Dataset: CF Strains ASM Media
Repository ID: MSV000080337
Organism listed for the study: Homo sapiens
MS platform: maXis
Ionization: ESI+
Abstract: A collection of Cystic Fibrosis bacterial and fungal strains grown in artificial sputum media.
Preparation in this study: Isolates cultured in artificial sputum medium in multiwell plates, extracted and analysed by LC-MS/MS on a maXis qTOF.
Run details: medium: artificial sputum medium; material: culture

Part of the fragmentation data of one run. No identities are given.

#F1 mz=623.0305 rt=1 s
623.0336:100
558.0228:25
540.9972:21
540.0025:78
477.9887:35
475.9943:31
457.9846:19
455.9933:15
415.9778:18
413.9789:17
393.9617:26
353.9559:17
331.9532:14
248.9739:21

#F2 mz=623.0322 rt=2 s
623.0305:100
559.0295:17
558.0147:28
540.0067:94
477.9919:39
475.9931:40
457.9804:19
455.9842:19
453.4135:15
415.9726:52
393.9680:26
331.9547:21
305.9565:19
125.9900:18

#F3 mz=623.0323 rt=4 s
623.0333:92
558.0150:27
540.0051:100
477.9904:34
476.0018:31
456.9845:16
455.9935:57
411.9828:16
393.9777:17
351.9617:18
331.9500:29
329.9540:20
309.9541:16
248.9112:16

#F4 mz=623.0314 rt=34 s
623.0287:100
559.0182:10
558.0140:14
541.0130:10
540.0034:58
477.9842:36
475.9875:13
413.9842:12
404.1423:10
393.9688:45
391.9869:11
331.9516:14
308.9362:10
136.0632:9

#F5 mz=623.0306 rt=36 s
623.0309:100
559.0319:16
558.0142:36
541.0086:15
540.0062:80
477.9897:29
475.9991:26
457.9745:18
455.9887:32
415.9724:22
413.9738:15
353.9541:17
331.9535:26
136.0622:18

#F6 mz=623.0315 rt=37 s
623.0317:100
558.0193:16
541.0116:26
540.0073:64
477.9883:29
475.9926:18
455.9887:19
415.9726:17
393.9666:16
250.9079:10
245.9407:11
206.9714:10
168.0010:14
136.0640:13

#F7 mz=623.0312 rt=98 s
623.0330:100
558.0178:58
541.0092:23
540.0043:87
496.0166:14
477.9872:33
475.9940:19
416.9619:16
413.9778:17
393.9692:37
291.9380:19
247.9931:15
229.9310:14
109.9823:19

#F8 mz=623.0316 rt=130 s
623.0310:100
559.0179:21
558.0190:24
540.0057:100
496.0205:18
477.9893:23
475.9909:29
455.9839:36
415.9626:22
393.9643:31
373.9658:17
351.9726:19
331.9636:25
289.9377:16

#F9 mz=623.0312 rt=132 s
623.0303:60
621.2140:13
559.0173:16
558.0146:62
541.0096:21
540.0050:100
477.9934:66
475.9964:45
455.9820:26
415.9858:18
413.9727:16
393.9739:26
292.9285:17
146.0005:20

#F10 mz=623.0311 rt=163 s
623.0370:87
558.0157:30
541.0103:24
540.0070:100
477.9879:32
475.9894:19
455.9914:16
415.9695:19
413.9913:21
393.9716:20
354.9587:18
292.9221:15
233.0670:15
81.0388:18

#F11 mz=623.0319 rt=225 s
623.0295:57
558.0209:27
541.0123:13
540.0054:100
478.9761:19
477.9949:18
455.9817:20
415.9769:18
413.9766:24
393.9741:16
391.7002:12
341.1635:12
259.7781:14
206.0985:12

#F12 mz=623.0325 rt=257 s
623.0281:100
558.0171:18
541.0110:18
540.0079:59
477.9831:17
457.9767:25
413.9826:22
393.9690:15
331.9487:32
285.9507:15
271.8661:14
198.1463:14
192.9842:16
185.9905:14

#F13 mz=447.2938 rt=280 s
447.2928:100
371.1263:11
294.9003:14
293.8805:14
285.1880:11
285.0806:11
282.9567:10
280.9906:11
246.9830:12
241.0769:14
239.0288:13
228.1201:12
202.1056:12
105.0706:11

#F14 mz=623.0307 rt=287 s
623.0316:74
558.0150:23
541.0214:16
540.0076:100
497.0081:14
477.9864:17
416.9726:15
393.9720:21
334.9307:13
331.9514:13
291.9435:14
208.1296:15
201.9728:13
95.9789:15

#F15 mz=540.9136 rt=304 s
540.9141:69
538.9164:33
444.9275:24
382.0340:19
381.0326:100
380.0415:37
379.0325:100
355.9485:26
354.9455:92
353.9584:22
352.9467:89
210.0667:38
200.9599:22
153.0007:71

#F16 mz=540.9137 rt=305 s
540.9115:50
538.9137:18
381.0329:80
380.0340:19
379.0319:100
355.9499:18
354.9443:98
352.9491:71
274.0296:15
210.0664:60
209.0609:14
202.9511:14
200.9540:22
153.0018:39

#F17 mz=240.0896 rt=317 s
199.0819:16
198.0975:18
197.0698:21
193.0773:16
186.0916:18
184.0768:79
183.0666:15
177.0460:15
172.0780:44
159.0699:100
131.0670:14
130.0664:24
120.0507:14
105.0299:14

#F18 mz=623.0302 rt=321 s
623.0314:86
602.0316:21
558.0150:57
540.0076:100
478.9937:24
477.9921:47
475.9937:42
455.9861:43
352.0284:27
331.9555:22
329.9579:22
309.9587:24
290.9301:22
99.9927:27

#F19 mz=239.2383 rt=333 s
197.0815:8
194.0860:9
193.0780:11
184.0755:100
183.0687:10
180.0741:8
164.1141:9
160.0724:11
159.0667:15
158.0592:9
130.0720:9
107.0914:11
89.0473:10
56.0082:12

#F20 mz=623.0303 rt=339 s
623.0283:100
621.4149:54
621.3626:25
558.0188:23
540.0063:74
478.9962:22
477.9863:33
457.9855:26
411.9731:28
410.1617:28
409.1683:25
351.9591:27
288.9942:28
155.9647:21

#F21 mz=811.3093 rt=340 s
627.2684:4
428.1365:6
427.1397:19
426.6755:3
426.1426:29
425.1363:100
425.0674:3
409.2383:4
409.1594:9
408.4746:3
269.8967:4
231.0993:4
160.9314:3
137.0533:3

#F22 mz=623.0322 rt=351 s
623.0289:72
621.4074:31
558.0186:61
540.9982:28
540.0027:100
477.9959:42
455.9935:33
415.9725:39
395.9650:32
393.9759:35
333.9430:23
308.9369:24
290.0159:31
158.9129:24

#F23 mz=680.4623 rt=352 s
680.4637:100
636.2721:51
539.3077:59
517.0424:61
446.7173:52
411.0540:55
409.1620:50
388.1326:62
302.8424:60
302.1648:50
249.1154:80
248.8018:64
183.1470:72
157.0241:67

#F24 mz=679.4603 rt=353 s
679.4598:100
645.0717:12
598.9439:12
561.9854:12
542.4973:14
526.7602:12
488.3649:12
402.2113:11
397.0731:13
366.0206:17
341.8359:14
326.7790:13
307.2759:16
145.0509:14

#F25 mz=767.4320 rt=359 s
682.0959:10
626.0744:9
467.2535:9
454.1874:21
453.1877:100
451.2115:9
409.1701:10
396.9981:11
380.2350:10
346.9120:10
341.2153:10
337.2331:19
278.9223:10
142.9432:9

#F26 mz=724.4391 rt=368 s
564.3203:6
551.1291:7
439.1992:14
438.2693:6
438.1976:34
437.1927:100
352.9169:6
313.0486:6
310.2413:6
310.1888:9
269.1069:7
266.1606:5
151.0123:6
119.0879:6

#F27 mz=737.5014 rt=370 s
737.5024:100
660.9554:11
644.0268:17
601.6271:11
576.9844:10
439.2158:11
438.2007:29
437.4261:10
437.1956:57
426.1375:12
342.2144:10
246.1342:11
236.1885:11
234.1796:11

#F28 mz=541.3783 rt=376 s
325.8954:4
295.0370:3
274.2047:6
273.2034:14
272.8174:3
272.2448:4
272.2010:100
270.2175:4
270.1843:27
233.7782:4
209.0770:3
180.0742:4
172.9859:3
130.9966:4

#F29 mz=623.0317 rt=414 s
623.0331:69
620.3773:18
619.3676:18
558.0265:23
540.0024:100
483.0161:19
477.9760:23
475.9903:31
393.9789:30
331.1270:18
328.3441:23
319.2232:18
247.0333:22
206.0188:23

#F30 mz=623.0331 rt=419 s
623.0327:100
541.0031:25
540.0043:58
483.2785:17
477.9899:27
475.9886:39
457.9840:16
413.9768:34
393.9687:25
356.1210:17
332.9963:19
331.9473:35
311.9561:20
184.1627:17

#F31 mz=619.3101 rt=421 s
619.3183:61
617.1770:46
613.9771:31
558.0003:35
540.0062:100
477.9883:40
476.0166:38
455.9947:31
415.9728:31
393.9672:42
373.9622:39
333.0143:30
319.2105:37
89.0624:29

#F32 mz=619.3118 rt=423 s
619.3071:57
616.1739:40
540.0088:100
477.9856:94
475.9990:53
457.9845:39
413.9822:47
395.9607:52
322.2669:31
321.2507:32
319.2139:41
275.0250:43
217.1559:35
127.0073:33

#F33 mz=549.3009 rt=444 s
549.3005:13
380.1753:18
379.1685:100
335.2561:12
288.9064:18
279.1579:11
253.1411:20
250.1769:11
233.1107:30
215.0955:10
178.1270:11
164.0990:14
119.0142:13
104.9913:19

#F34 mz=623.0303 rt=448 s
623.0317:100
604.5953:15
558.0251:28
541.0170:16
540.0068:68
475.9916:15
393.9701:16
355.6856:15
331.9557:22
319.2209:17
289.9505:25
279.2309:15
149.0256:15
123.0466:15

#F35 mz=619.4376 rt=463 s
619.4349:100
558.0112:75
528.4219:31
477.9843:27
475.9920:25
455.9930:41
433.2828:26
393.9739:38
331.9547:32
291.9211:29
289.9473:25
287.9474:45
269.9251:32
264.2570:26

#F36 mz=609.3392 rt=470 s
609.3370:100
522.3717:9
472.9988:9
433.0721:8
425.4120:8
330.7728:9
315.1980:9
295.2628:9
276.1440:9
270.0667:9
240.1800:9
185.9203:7
184.0737:8
133.0868:8

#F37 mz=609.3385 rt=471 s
609.3393:100
526.8519:8
477.2711:9
421.3178:8
420.7672:13
410.4015:7
391.0440:8
390.0501:7
380.1692:7
371.1653:7
343.2179:8
195.0695:8
189.0094:7
146.0607:7

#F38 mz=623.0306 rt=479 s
623.0299:90
559.0203:48
558.0549:29
558.0126:42
540.0070:100
484.2757:31
477.9892:43
455.9765:35
413.9777:36
372.9575:29
354.9331:53
331.9468:37
322.2746:31
287.9481:35

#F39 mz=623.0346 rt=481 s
623.0269:100
621.3883:21
540.0056:93
477.9947:68
455.9976:27
415.9712:24
373.9703:22
372.9561:25
355.9337:24
353.9543:27
340.2505:23
291.9420:25
195.1390:23
128.1031:22

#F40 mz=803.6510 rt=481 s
801.7003:12
663.6299:16
662.6187:18
661.6144:37
575.2629:11
462.2955:13
263.0762:12
191.0949:12
185.0766:20
184.0741:100
124.9971:12
123.1196:12
104.1073:14
86.0937:11

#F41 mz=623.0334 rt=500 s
623.0314:100
558.0167:50
540.0079:58
496.0072:23
477.9870:49
455.9810:20
415.9771:26
273.1721:23
268.9829:21
267.9399:22
259.9319:24
209.1116:22
175.1285:20
123.1150:27

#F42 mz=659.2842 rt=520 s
659.2822:100
657.1851:10
639.3137:10
623.5496:12
584.2698:11
582.2582:16
551.3224:19
495.2624:12
461.3506:11
300.8011:10
294.2386:11
216.9184:12
203.0903:10
109.9824:13

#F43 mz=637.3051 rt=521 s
637.3058:28
582.2468:33
581.2445:100
526.1837:10
525.1840:21
470.1082:12
469.1185:10
393.0850:31
337.0253:27
295.1095:11
264.2689:12
189.1624:11
161.1308:12
148.1196:14

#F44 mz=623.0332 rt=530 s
623.0316:100
603.0275:35
560.0126:33
558.0125:37
540.0076:72
477.9855:49
476.4069:33
475.9954:51
292.2984:33
283.2623:74
264.3042:40
264.2665:77
150.0003:41
106.0572:35

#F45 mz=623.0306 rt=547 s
623.0284:70
540.9922:29
540.0056:59
477.9893:37
475.9925:26
455.9829:24
291.0086:28
282.2775:80
265.2718:33
264.2703:100
252.2737:33
181.9600:25
171.8716:23
168.0015:35

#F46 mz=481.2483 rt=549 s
481.2471:100
465.3441:15
426.1829:12
368.0779:12
294.0963:11
275.0949:15
269.0293:11
245.0445:12
228.2259:12
199.0012:11
184.1333:11
157.1539:12
142.1642:11
127.0726:11

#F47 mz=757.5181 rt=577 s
757.5149:23
755.5667:11
661.6097:16
287.6882:11
273.1824:11
244.1647:18
215.1453:13
186.1226:15
185.0729:16
184.0736:100
175.1322:14
157.1039:11
117.0930:17
101.1111:11

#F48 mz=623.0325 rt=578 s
623.0311:73
621.4182:16
558.0181:18
541.0062:19
540.0042:90
478.9836:14
477.9904:28
475.9900:20
455.9856:15
415.9783:24
413.9771:17
289.9470:17
265.2680:16
264.2692:100

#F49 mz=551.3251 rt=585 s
551.3268:100
549.4382:11
277.0861:11
265.2745:15
264.2698:71
261.1129:13
256.2647:12
252.2670:14
202.1087:12
189.1760:11
184.0763:12
177.1098:12
107.0813:10
80.9494:10

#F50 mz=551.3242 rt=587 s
516.5225:13
461.2868:14
315.2789:17
282.2798:26
270.2708:14
265.2730:13
264.2691:100
252.2671:22
251.2553:16
206.1129:28
193.0147:16
121.0702:14
109.1065:14
91.0582:14

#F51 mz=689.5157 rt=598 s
689.5109:100
631.4965:10
552.5096:25
551.5058:34
489.5116:10
417.2711:13
377.3174:10
359.1992:10
353.2639:10
264.2719:11
228.2041:13
184.8905:12
177.1201:10
105.0340:11

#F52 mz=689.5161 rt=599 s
689.5178:100
686.6035:10
686.4426:11
552.5177:13
551.4977:34
363.1660:9
302.1556:10
240.2690:10
239.2428:12
203.1260:10
149.1323:10
95.0851:10
88.0447:9
87.0460:20

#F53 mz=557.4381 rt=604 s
557.4344:100
538.4628:7
521.8852:7
515.0010:7
431.2328:7
363.1653:8
281.2708:7
253.2707:7
246.0781:7
135.1192:6
125.0992:7
123.1238:7
120.0813:10
87.0423:6

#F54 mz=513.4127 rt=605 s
513.4114:100
457.2840:10
399.0205:9
354.2178:10
300.2879:8
283.2664:17
282.2753:10
256.2565:9
219.0699:12
216.7957:8
123.1216:12
118.0922:10
109.1024:11
97.0981:9

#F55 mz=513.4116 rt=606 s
513.4135:100
401.2193:10
357.7507:7
345.1665:7
336.7953:7
322.3206:7
283.2606:10
280.8710:7
263.9439:7
256.2851:8
256.2628:9
230.9362:7
229.1574:11
214.0967:7

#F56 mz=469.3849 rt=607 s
469.3861:100
413.1320:10
386.0323:12
293.0772:12
271.2424:10
270.2434:21
270.0829:12
269.2407:10
254.2651:10
215.1859:12
179.1420:10
145.0246:18
142.8354:11
62.9989:11

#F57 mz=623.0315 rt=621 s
623.0277:85
621.3717:33
581.3666:28
558.0259:37
540.0140:44
512.2620:25
511.2619:37
477.9845:42
393.9641:26
282.2825:37
265.2684:32
264.2690:100
252.2668:27
250.2492:30

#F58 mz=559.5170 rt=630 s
559.5178:100
557.4434:4
557.3621:4
556.5776:5
501.8635:4
450.8013:4
400.0570:6
389.2489:4
364.1857:5
310.3147:4
308.2974:4
242.9230:5
186.9948:4
115.0744:4

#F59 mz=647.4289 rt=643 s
644.1385:14
632.6422:12
545.0425:13
535.5382:14
289.1755:13
282.2751:45
282.0985:14
265.2752:26
264.2678:100
262.2532:54
253.2741:11
244.8482:13
196.2094:12
111.1174:13

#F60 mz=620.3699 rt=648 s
620.3686:100
618.5987:30
573.3757:22
558.0142:33
540.0045:38
455.9867:20
311.9909:21
289.9532:25
283.2851:21
282.2751:19
265.2748:24
264.2698:27
191.0067:23
179.0834:21

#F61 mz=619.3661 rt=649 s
619.3630:100
617.5070:33
616.5772:32
559.5164:39
558.0067:48
477.9864:45
437.2558:31
395.9688:32
282.2863:41
270.9820:39
265.2793:39
264.2664:55
236.2375:35
235.0901:33

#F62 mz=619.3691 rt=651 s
619.3710:100
616.5809:27
573.3611:32
559.0259:25
540.0018:37
415.9741:22
393.9742:35
373.9461:22
310.2977:22
282.3023:23
282.2767:23
264.2713:68
193.0785:22
107.9697:23

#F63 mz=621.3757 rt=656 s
619.5880:58
619.3699:100
618.6033:28
553.3864:29
540.0093:42
477.9873:43
456.0417:25
394.3682:28
375.9674:30
314.1896:24
313.1788:78
267.9375:24
264.2689:58
263.2061:25

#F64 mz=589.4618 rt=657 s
587.5445:100
587.3973:11
586.6193:12
559.4106:14
327.3371:12
310.3240:19
309.3084:15
298.9459:12
268.3021:13
264.2669:12
217.0679:15
199.0905:11
123.0422:15
117.0898:11

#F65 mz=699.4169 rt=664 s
699.4164:100
696.6259:9
645.5358:17
613.5686:11
576.5315:9
417.2474:10
387.2402:10
336.9984:14
327.3436:11
312.3072:9
265.1565:9
217.1178:9
186.1399:10
184.0712:26

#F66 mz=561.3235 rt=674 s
561.3212:100
559.5151:67
559.3778:34
559.1470:10
497.9037:14
467.4677:11
399.2266:10
380.4400:13
327.3396:10
310.3112:36
299.3133:10
299.1279:12
282.2764:11
282.2049:11

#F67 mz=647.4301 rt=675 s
647.4395:28
628.6030:23
627.7361:22
591.3572:46
350.9106:19
282.2768:42
264.3088:20
264.2672:100
263.9018:19
262.2832:23
262.2510:25
252.2651:22
237.8871:20
217.1996:21

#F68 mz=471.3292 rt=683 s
471.3301:100
469.3744:9
468.3152:16
467.0298:9
443.1322:11
426.3224:10
408.8040:11
399.9978:8
379.2780:12
333.9435:10
314.9790:11
288.1737:9
281.0710:14
90.9748:11

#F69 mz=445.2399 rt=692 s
445.2416:100
443.1418:10
415.3979:10
401.3668:10
399.2358:24
371.1767:13
342.2018:14
329.1767:12
258.0991:11
171.0308:11
129.0158:14
111.0755:13
109.0256:12
82.9902:10

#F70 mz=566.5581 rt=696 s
327.3314:20
313.3193:14
311.3085:19
310.3102:70
299.3045:25
284.2936:14
283.2795:26
282.2776:100
281.2966:19
265.2714:26
264.2700:28
206.8983:12
95.0813:16
81.0692:13

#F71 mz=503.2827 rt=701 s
503.2803:100
501.3625:13
488.5404:13
458.2875:16
457.2722:19
407.1335:10
399.2453:18
369.1914:11
241.0956:11
219.0521:12
175.9555:13
168.0747:12
107.0832:12
82.9485:12

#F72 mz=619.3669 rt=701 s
619.3636:100
603.5106:12
575.4336:14
574.3660:16
573.3564:14
540.0020:23
475.9946:15
455.3034:13
341.2994:13
309.9576:12
302.7176:16
264.2695:28
247.2050:12
175.1311:13

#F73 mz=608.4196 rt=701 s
608.4168:100
605.4482:12
591.3737:14
568.1753:12
515.3528:11
445.2770:11
417.0399:15
348.0640:14
326.3047:12
301.1598:12
265.1918:11
264.2668:15
206.8926:12
87.0441:16

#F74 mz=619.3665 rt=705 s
619.3646:100
616.6600:15
616.5732:23
573.3635:18
567.0063:16
558.0157:24
475.9909:18
288.1942:18
281.2678:17
279.2445:17
262.1773:21
251.2598:17
218.9229:18
183.0664:20

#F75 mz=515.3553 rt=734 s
515.3517:100
513.5229:10
513.3427:18
512.5099:13
469.3398:17
453.7994:15
377.2292:14
363.8791:14
335.1326:11
284.2661:13
283.2594:20
256.2597:16
247.1490:11
160.0350:11

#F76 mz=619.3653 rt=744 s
619.3687:100
616.5912:15
575.2964:12
573.3501:18
571.9210:13
540.0051:18
497.2884:13
393.9742:13
386.9863:12
333.1816:13
305.0051:13
264.2725:12
242.2894:11
196.8616:12

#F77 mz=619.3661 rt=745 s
619.3614:100
573.3633:24
540.0212:14
475.9837:23
451.9637:16
415.9641:14
393.9584:13
371.2383:13
311.3000:14
289.9382:13
277.9937:12
158.9606:12
126.0773:16
111.0860:13

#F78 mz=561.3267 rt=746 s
561.3237:100
559.5995:15
559.5193:25
559.3839:87
558.9272:14
530.4399:14
515.3247:19
503.2773:13
458.2781:14
332.1519:12
310.3138:14
309.3321:23
268.8693:14
148.9288:13

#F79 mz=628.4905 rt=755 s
625.5690:7
625.5143:11
624.7490:7
562.5142:11
561.5042:43
560.9653:7
560.5025:100
482.3495:7
368.3683:7
321.2341:7
311.1359:8
158.9660:7
120.9700:7
115.0916:16

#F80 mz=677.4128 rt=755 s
677.4086:100
675.4792:10
562.5040:11
561.5051:19
560.5887:10
560.5048:44
450.8540:12
435.8038:11
264.2640:11
252.2793:13
242.2833:11
181.1222:13
167.0898:12
147.0478:13

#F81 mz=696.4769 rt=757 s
694.4659:11
656.9870:10
652.4094:12
650.3953:10
599.4920:18
561.5073:41
560.5000:100
404.8195:9
319.2096:9
207.0962:9
200.1200:11
173.1223:9
134.0127:9
111.1197:13

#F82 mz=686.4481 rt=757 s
684.5964:11
644.4351:10
561.4986:67
560.5603:12
560.5040:100
559.5059:11
547.4266:16
543.6519:10
414.3863:10
164.0229:13
157.1265:10
147.0524:10
99.0827:13
81.0300:11

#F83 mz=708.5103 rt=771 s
665.4711:23
664.4556:41
663.5829:14
663.5070:20
663.4540:69
608.3929:23
607.3903:100
553.3240:17
552.3341:26
551.3297:52
537.4022:13
496.2753:30
495.2677:58
439.2061:14

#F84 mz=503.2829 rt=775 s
503.2847:100
501.3247:16
500.5168:14
472.1700:12
459.2793:14
457.2794:32
449.0311:8
445.2615:11
399.2337:19
379.7785:17
301.1779:10
283.8478:16
175.0343:14
158.8255:13

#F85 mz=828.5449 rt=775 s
551.3686:7
345.2263:7
343.1832:8
264.2645:7
170.1588:7
167.0998:11
166.1589:8
166.1002:100
165.1103:12
164.1197:7
146.9922:7
124.0887:8
118.9646:8
111.1218:7

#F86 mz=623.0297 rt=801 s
623.0362:100
558.0262:77
540.0085:61
518.3447:49
477.9923:64
475.9732:39
406.3881:43
393.9842:39
308.8424:41
296.3567:63
264.2669:46
247.8995:38
115.0873:45
111.0775:41

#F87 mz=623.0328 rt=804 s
623.0303:81
560.2148:26
559.0157:23
558.0204:31
540.0074:100
477.9914:66
475.9951:26
455.9885:33
415.9717:24
413.9835:34
410.9731:25
393.9694:35
331.9485:31
150.9439:25
